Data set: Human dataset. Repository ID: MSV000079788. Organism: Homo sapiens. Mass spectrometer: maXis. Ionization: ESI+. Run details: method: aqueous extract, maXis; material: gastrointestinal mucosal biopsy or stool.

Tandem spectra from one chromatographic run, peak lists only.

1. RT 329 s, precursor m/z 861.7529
25-100%	110.0690; 120.0792; 129.0996; 136.0724; 147.1123; 159.0861; 209.0982; 248.1562; 251.0993; 337.1906; 365.1866; 436.2234; 446.2535; 861.7490

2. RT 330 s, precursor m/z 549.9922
25-100%	102.0649; 124.0782; 133.0844; 177.1092
5-25%	115.0745; 117.0866; 120.0772; 129.0974; 144.0749; 146.0896; 155.0952; 159.0992; 178.1151; 221.1340

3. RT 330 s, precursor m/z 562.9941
25-100%	102.0654; 124.0798; 133.0836; 144.0738; 146.0902; 177.1083
5-25%	134.0889; 136.0598; 155.0965; 166.0857; 168.1034; 221.1340; 222.1402; 393.2080

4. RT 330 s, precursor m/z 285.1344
25-100%	198.0322
5-25%	162.0323; 199.0350; 200.0287; 207.0973; 225.0540; 240.0775
0-5%	154.0614; 193.0839; 206.0897; 208.1015; 224.0489; 241.0806; 242.0759

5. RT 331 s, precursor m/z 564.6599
25-100%	102.0643; 124.0770; 133.0821; 177.1070
5-25%	131.0658; 136.0589; 144.0714; 146.0881; 155.0949; 166.0870; 175.0939; 178.1090; 188.0976; 221.1353

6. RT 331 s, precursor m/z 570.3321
25-100%	102.0647; 124.0774; 133.0815; 144.0715; 177.1067
5-25%	131.0667; 136.0577; 146.0899; 155.0943; 166.0851; 168.1021; 210.1071; 287.1356; 437.2249

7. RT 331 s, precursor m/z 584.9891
25-100%	102.0626; 124.0768; 133.0825; 144.0726; 166.0861; 177.1074; 188.0968; 221.1302
5-25%	134.0850; 155.0938; 182.0522; 210.1124; 254.1372; 265.1574

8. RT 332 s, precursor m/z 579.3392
25-100%	102.0658; 124.0786; 133.0837; 177.1092
5-25%	117.0908; 129.0964; 144.0734; 146.0900; 155.0949; 166.0874; 210.1133; 221.1386; 222.1351; 394.2012

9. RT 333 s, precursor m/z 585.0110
25-100%	102.0656; 124.0783; 133.0844; 144.0755; 177.1092; 221.1339
5-25%	120.0797; 146.0916; 155.0972; 166.0868; 178.1100; 188.0984; 331.1670; 349.1755

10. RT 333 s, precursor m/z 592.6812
25-100%	102.0654; 133.0836; 144.0744; 166.0856; 177.1088
5-25%	110.0697; 124.0785; 129.0997; 155.0952; 178.1124; 188.0996; 210.1148; 221.1354; 232.1254

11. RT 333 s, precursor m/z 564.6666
25-100%	102.0663; 111.0702; 124.0787; 133.0844; 152.0551; 155.1007; 166.0857; 177.1089
5-25%	129.1014; 136.0619; 146.0898; 227.1344; 407.1936; 448.2701

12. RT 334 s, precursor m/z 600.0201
25-100%	102.0672; 124.0798; 133.0850; 144.0757; 177.1112
5-25%	146.0911; 155.0993; 166.0891; 175.0943; 188.1037; 210.1146; 221.1351; 235.1218; 570.3134

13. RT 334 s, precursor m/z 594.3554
25-100%	102.0666; 133.0853; 177.1115
5-25%	110.0690; 115.0822; 120.0828; 124.0801; 129.1021; 144.0767; 146.0915; 155.0993; 166.0886; 174.0739; 221.1360

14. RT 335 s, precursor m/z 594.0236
25-100%	102.0662; 124.0813; 133.0853; 146.0932; 177.1105
5-25%	110.0728; 111.0718; 121.0812; 129.1008; 131.0665; 144.0758; 155.0969; 221.1366; 226.1567

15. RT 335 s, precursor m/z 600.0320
25-100%	102.0660; 120.0799; 133.0849; 144.0743; 177.1126
5-25%	110.0687; 124.0787; 131.0677; 155.0977; 166.0900; 173.1276; 188.0994; 190.0959; 221.1374

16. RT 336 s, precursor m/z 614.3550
25-100%	102.0673; 117.0893; 120.0788; 124.0796; 133.0848; 144.0757; 146.0934; 166.0869; 177.1113; 221.1349; 232.1236
5-25%	129.1012; 134.0891; 159.0886

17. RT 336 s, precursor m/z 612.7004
25-100%	102.0670; 110.0713; 124.0798; 129.0997; 133.0854; 146.0925; 155.0981; 166.0873; 177.1103; 221.1353
5-25%	134.0896; 144.0775; 148.0616; 159.0879

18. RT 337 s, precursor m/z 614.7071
25-100%	102.0675; 120.0793; 129.1010; 133.0846; 136.0735; 144.0725; 146.0898; 166.0895; 177.1113
5-25%	124.0814; 155.0977; 221.1377; 243.1152; 310.1884

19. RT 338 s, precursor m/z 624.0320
25-100%	622.0278
5-25%	540.0043
0-5%	133.0849; 331.9504; 351.9576; 393.9689; 413.9751; 415.9710; 455.9863; 475.9908; 477.9876; 541.0079; 558.0151; 624.0323

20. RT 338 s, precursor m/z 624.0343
25-100%	622.0261
5-25%	477.9869; 540.0019
0-5%	133.0844; 331.9502; 351.9567; 393.9670; 413.9745; 415.9706; 455.9839; 475.9909; 541.0044; 558.0129; 624.0312

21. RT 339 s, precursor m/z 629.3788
25-100%	102.0675; 110.0682; 111.0720; 120.0792; 129.1024; 133.0846; 144.0742; 146.0914; 155.0966; 166.0871; 177.1117; 188.0966; 215.1266; 547.7996

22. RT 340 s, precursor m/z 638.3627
25-100%	102.0644; 120.0763; 124.0734; 129.0975; 133.0806; 134.0856; 146.0886; 177.1046; 221.1279
5-25%	110.0667; 136.0680; 144.0703; 152.0516; 166.0844

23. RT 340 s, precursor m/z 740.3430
25-100%	102.0514; 110.0678; 120.0759; 129.0625; 129.0982; 136.0696; 159.0857; 185.1549; 187.0625; 213.0745; 217.0748; 227.0947; 248.1470; 258.0986

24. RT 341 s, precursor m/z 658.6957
25-100%	102.0613; 120.0746; 129.0969; 133.0816; 137.0726; 144.0724; 155.0752; 155.1116; 169.0909; 177.1044; 185.0852; 185.1599; 188.0946; 240.1228

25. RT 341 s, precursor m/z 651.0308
25-100%	102.0642; 110.0672; 120.0769; 124.0745; 129.0984; 133.0801; 136.0705; 177.1039
5-25%	115.0536; 131.0629; 171.1060; 201.1158; 214.1085; 215.1318

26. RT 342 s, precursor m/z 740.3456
25-100%	110.0664; 120.0759; 129.0614; 129.0983; 136.0702; 155.0740; 159.0850; 171.1067; 183.1412; 185.1602; 187.0661; 199.1005; 213.0781; 217.0757

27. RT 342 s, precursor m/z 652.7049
25-100%	102.0627; 110.0664; 115.0667; 120.0753; 124.0765; 129.0980; 133.0808; 136.0693; 146.0874; 173.1205; 177.1060; 181.0941; 265.1578; 326.1617

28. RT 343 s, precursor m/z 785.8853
25-100%	110.0668; 120.0757; 129.0979; 136.0713; 173.1224; 201.1161; 785.8969
5-25%	159.0846; 183.1424; 187.0645; 213.0778; 213.1492; 231.0868; 240.1266

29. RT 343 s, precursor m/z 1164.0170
25-100%	102.0570; 129.1019; 244.1288; 347.1354; 1164.0153
5-25%	136.0758; 138.0535; 245.1253; 323.1704; 334.1389; 374.1157; 578.2041; 592.2487; 968.4141

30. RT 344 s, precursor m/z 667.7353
25-100%	622.0270
5-25%	120.0803; 129.1010; 133.0870; 136.0740; 146.0937; 159.0910; 166.0903; 171.1081; 177.1120; 186.1266; 213.0838; 622.1163; 623.0294

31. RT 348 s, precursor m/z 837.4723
25-100%	110.0703; 120.0791; 129.1016; 136.0744; 159.0899; 181.0966
5-25%	130.0644; 171.1142; 183.1463; 189.0828; 213.0840; 215.1402; 261.1574; 327.1631

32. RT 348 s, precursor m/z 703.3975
25-100%	110.0700; 120.0797; 129.1022; 136.0753; 157.1000; 157.1316; 173.1266; 186.1250; 201.1225; 213.0845; 213.1226; 233.1617; 245.1873; 272.1576

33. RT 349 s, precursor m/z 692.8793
25-100%	110.0704; 120.0802; 129.1015; 136.0742; 159.0898; 213.0869; 219.1348; 267.1043; 692.8776
5-25%	141.0987; 185.0884; 201.1216; 231.0989; 596.2675

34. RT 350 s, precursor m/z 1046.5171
25-100%	120.0792; 129.1015; 136.0743; 138.0569; 159.0911; 169.0981; 215.1371; 235.1100; 243.1300; 254.1496; 279.1159; 314.1789; 435.1801; 511.2849

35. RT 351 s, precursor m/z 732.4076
25-100%	120.0796; 129.1003; 136.0751; 173.1288; 201.1216; 272.1600
5-25%	110.0720; 143.0804; 174.1317; 195.1112; 209.0975; 219.1360; 227.1005; 372.1779

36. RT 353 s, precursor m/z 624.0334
25-100%	622.0298
5-25%	477.9875; 540.0059
0-5%	289.9420; 331.9513; 351.9598; 393.9693; 413.9764; 415.9708; 455.9848; 475.9923; 541.0079; 558.0161; 624.0334

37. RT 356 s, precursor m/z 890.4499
25-100%	110.0699; 120.0805; 129.1015; 136.0752; 169.0964; 171.1108; 186.1224
5-25%	148.0609; 159.0891; 169.1332; 201.1223; 215.1380; 240.1296; 244.1306

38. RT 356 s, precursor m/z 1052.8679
25-100%	120.0799; 129.1020; 136.0753; 143.1164; 201.1228; 214.1182
5-25%	169.0954; 181.0950; 199.1061; 212.1029; 226.1135; 261.1461; 313.1489; 446.2372

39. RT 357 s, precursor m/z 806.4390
25-100%	110.0704; 120.0795; 129.1011; 136.0743; 217.1341
5-25%	159.0901; 169.0980; 171.1129; 172.1154; 185.0914; 197.1275; 199.1069; 201.1220; 213.0844

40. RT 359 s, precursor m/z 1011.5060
25-100%	120.0801; 129.1016; 136.0745; 138.0547; 155.0818; 159.0920; 167.0844; 175.1184; 201.1220; 202.1203; 204.0878; 217.1354; 245.1301; 492.7500

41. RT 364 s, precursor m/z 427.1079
25-100%	301.0281
5-25%	243.0732; 302.0335; 409.0959; 427.1081
0-5%	125.0692; 209.0212; 237.0184; 253.0284; 281.0219; 326.0859; 344.0952; 381.0919; 410.0907

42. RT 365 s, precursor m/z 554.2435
25-100%	554.2430
5-25%	127.0770; 152.0549; 181.0522; 194.1073; 249.1751; 271.1229; 299.1506; 334.9578; 423.1801; 500.2057; 501.2170; 504.2849; 536.2399

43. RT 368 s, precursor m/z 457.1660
25-100%	238.1216; 268.1319
5-25%	103.0524; 117.0698; 167.0849; 181.1001; 182.0967; 208.1109; 210.0901; 211.1104; 212.1135; 222.0983; 239.1248; 269.1315

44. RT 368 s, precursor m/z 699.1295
25-100%	110.0709; 120.0788; 129.1009; 130.1026; 132.0789; 136.0744; 159.0924; 167.0806; 201.1232; 213.1229; 280.1388; 298.1365
5-25%	104.0536; 144.0790

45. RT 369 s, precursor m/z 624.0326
25-100%	622.0292
5-25%	540.0055
0-5%	289.9421; 331.9519; 351.9599; 393.9684; 413.9749; 415.9707; 455.9858; 475.9933; 477.9882; 541.0077; 558.0151; 624.0331

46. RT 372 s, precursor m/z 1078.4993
25-100%	102.0564; 120.0800; 129.1016; 136.0750; 138.0555; 159.0915; 173.1256; 186.1221; 204.0871; 217.1330; 228.1337; 314.1619; 412.2845; 488.2993

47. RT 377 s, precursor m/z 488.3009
25-100%	488.3012
5-25%	223.1480; 337.2565; 412.2861; 413.2682; 486.2545
0-5%	110.0711; 179.0931; 338.2503; 340.1504; 384.0385; 414.2792; 448.3231; 470.2921

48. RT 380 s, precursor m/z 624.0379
25-100%	622.0342
5-25%	540.0087
0-5%	269.9392; 289.9427; 331.9547; 393.9729; 413.9803; 415.9743; 455.9890; 475.9967; 477.9915; 541.0103; 558.0197; 624.0378

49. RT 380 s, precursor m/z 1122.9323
25-100%	110.0705; 120.0802; 159.0911; 201.1048; 217.0822; 229.0997; 270.1076; 272.1052; 341.1443; 376.1669
5-25%	129.1006; 213.0858; 454.2277; 489.2507

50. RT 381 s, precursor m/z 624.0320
25-100%	622.0294
5-25%	477.9873; 540.0049
0-5%	289.9425; 331.9520; 351.9593; 393.9691; 413.9763; 415.9707; 455.9851; 475.9906; 541.0081; 558.0155; 624.0337

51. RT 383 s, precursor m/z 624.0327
25-100%	622.0297
5-25%	477.9886; 540.0050
0-5%	289.9413; 331.9511; 351.9595; 393.9697; 413.9742; 415.9707; 455.9852; 475.9919; 541.0066; 558.0144; 624.0338

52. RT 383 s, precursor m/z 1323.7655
25-100%	120.0785; 129.1011; 159.0906; 186.0760; 204.0855; 215.1026; 215.1376; 228.1694; 231.1699; 243.1330; 244.0915; 261.1570; 356.2257; 390.1987

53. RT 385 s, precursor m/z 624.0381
25-100%	622.0340
5-25%	477.9920; 540.0101
0-5%	289.9449; 331.9536; 351.9625; 393.9721; 413.9786; 415.9726; 455.9892; 475.9960; 541.0117; 558.0208; 624.0353

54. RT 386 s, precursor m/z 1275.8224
25-100%	120.0819; 129.1027; 136.0749; 183.1540; 216.1288; 217.1401; 234.1082; 274.0946; 383.1662; 406.1657; 702.4614; 860.1250; 873.2810; 913.5388

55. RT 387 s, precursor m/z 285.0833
25-100%	154.0432; 193.0903; 222.1156; 228.0633; 257.0886; 285.0826
5-25%	125.0167; 156.0423; 167.0125; 172.0633; 180.0198; 227.0525; 230.0612; 259.0860

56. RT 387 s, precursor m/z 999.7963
25-100%	120.0821; 129.1043; 131.0822; 136.0778; 159.0933; 201.1264; 213.0913; 217.0849; 226.1212; 242.1142; 263.1439; 412.2241; 599.2966
5-25%	104.0536

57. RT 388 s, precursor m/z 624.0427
25-100%	622.0404
5-25%	477.9955; 540.0151; 558.0248
0-5%	331.9596; 393.9768; 413.9836; 415.9783; 455.9928; 476.0007; 541.0148; 559.0275; 624.0432

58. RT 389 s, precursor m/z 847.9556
25-100%	110.0736; 120.0821; 129.1041; 136.0779
5-25%	102.0576; 137.0799; 155.0835; 159.0936; 173.1311; 226.1207; 237.1377; 240.1376; 243.1390; 258.1488

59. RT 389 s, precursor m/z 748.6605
25-100%	110.0730; 120.0823; 129.1038; 136.0778; 159.0930
5-25%	102.0560; 104.0539; 130.0684; 195.1166; 201.1255; 215.1405; 226.1219; 231.1229; 240.1376

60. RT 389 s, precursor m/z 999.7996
25-100%	110.0734; 120.0815; 129.1035; 136.0779
5-25%	132.0820; 141.1017; 159.0907; 173.1335; 174.0602; 215.1416; 216.1029; 239.1118; 257.1225; 689.3749
